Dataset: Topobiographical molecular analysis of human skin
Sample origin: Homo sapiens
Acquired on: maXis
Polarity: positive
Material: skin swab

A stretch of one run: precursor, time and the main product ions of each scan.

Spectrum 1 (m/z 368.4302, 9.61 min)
moderate (10-30%) at m/z 152.991 / 161.138 / 214.144 / 219.268 / 296.002 / 298.900 / 331.200.
major (above 30% of base peak) at m/z 366.140.

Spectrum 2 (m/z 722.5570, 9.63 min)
minor (below 10%) at m/z 115.111 / 239.129 / 283.264 / 680.481 / 714.041 / 714.539 / 720.686.
moderate (10-30%) at m/z 173.152 / 231.194.
major (above 30% of base peak) at m/z 722.554.

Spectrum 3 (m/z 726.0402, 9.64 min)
moderate (10-30%) at m/z 115.114 / 173.153 / 685.431 / 715.053 / 722.289 / 724.054.
major (above 30% of base peak) at m/z 722.551 / 723.055 / 723.555 / 726.033.

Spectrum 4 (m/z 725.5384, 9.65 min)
minor (below 10%) at m/z 115.112 / 117.089 / 714.037 / 715.039 / 722.319.
moderate (10-30%) at m/z 173.152.
major (above 30% of base peak) at m/z 722.553 / 723.052 / 723.553 / 725.532.

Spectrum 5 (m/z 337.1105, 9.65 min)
major (above 30% of base peak) at m/z 134.091 / 288.873 / 335.147.

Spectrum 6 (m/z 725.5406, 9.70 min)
minor (below 10%) at m/z 117.091 / 233.175 / 714.038 / 714.549.
moderate (10-30%) at m/z 115.112 / 173.155.
major (above 30% of base peak) at m/z 722.554 / 723.056 / 723.557 / 725.533.

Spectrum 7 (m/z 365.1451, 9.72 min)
major (above 30% of base peak) at m/z 128.143 / 149.024 / 243.101 / 313.247 / 319.293 / 325.138 / 350.814.

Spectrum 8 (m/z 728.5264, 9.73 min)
minor (below 10%) at m/z 115.113 / 173.154 / 391.880 / 429.290 / 659.464 / 717.518.
moderate (10-30%) at m/z 726.536.
major (above 30% of base peak) at m/z 725.030 / 725.532 / 726.035.

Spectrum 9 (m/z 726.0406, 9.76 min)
minor (below 10%) at m/z 115.112 / 231.195 / 429.279.
moderate (10-30%) at m/z 117.092 / 173.153 / 724.055.
major (above 30% of base peak) at m/z 722.551 / 723.054 / 723.554 / 726.031.

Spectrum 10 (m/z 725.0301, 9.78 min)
moderate (10-30%) at m/z 214.153 / 231.196 / 298.741 / 714.038.
major (above 30% of base peak) at m/z 115.112 / 173.154 / 269.721 / 722.550 / 723.051 / 725.029.

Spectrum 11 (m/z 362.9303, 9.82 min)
moderate (10-30%) at m/z 213.013.
major (above 30% of base peak) at m/z 106.037 / 151.096 / 158.959 / 163.075 / 164.077 / 226.951.

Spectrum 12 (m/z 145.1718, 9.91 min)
minor (below 10%) at m/z 115.965 / 117.957.
moderate (10-30%) at m/z 101.116 / 116.971 / 118.967 / 121.965 / 123.963 / 126.965 / 145.168.
major (above 30% of base peak) at m/z 100.112.

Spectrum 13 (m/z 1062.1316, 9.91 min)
minor (below 10%) at m/z 143.115 / 242.928 / 305.869 / 388.823 / 442.139 / 1022.095.
moderate (10-30%) at m/z 112.086 / 142.116 / 477.930.
major (above 30% of base peak) at m/z 141.113.

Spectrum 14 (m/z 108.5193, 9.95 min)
moderate (10-30%) at m/z 89.011 / 92.049.
major (above 30% of base peak) at m/z 90.008 / 99.013.

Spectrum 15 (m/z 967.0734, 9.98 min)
minor (below 10%) at m/z 248.137 / 500.243 / 665.939 / 677.983 / 678.969 / 789.957 / 846.847.
moderate (10-30%) at m/z 433.942 / 923.007.
major (above 30% of base peak) at m/z 922.010.
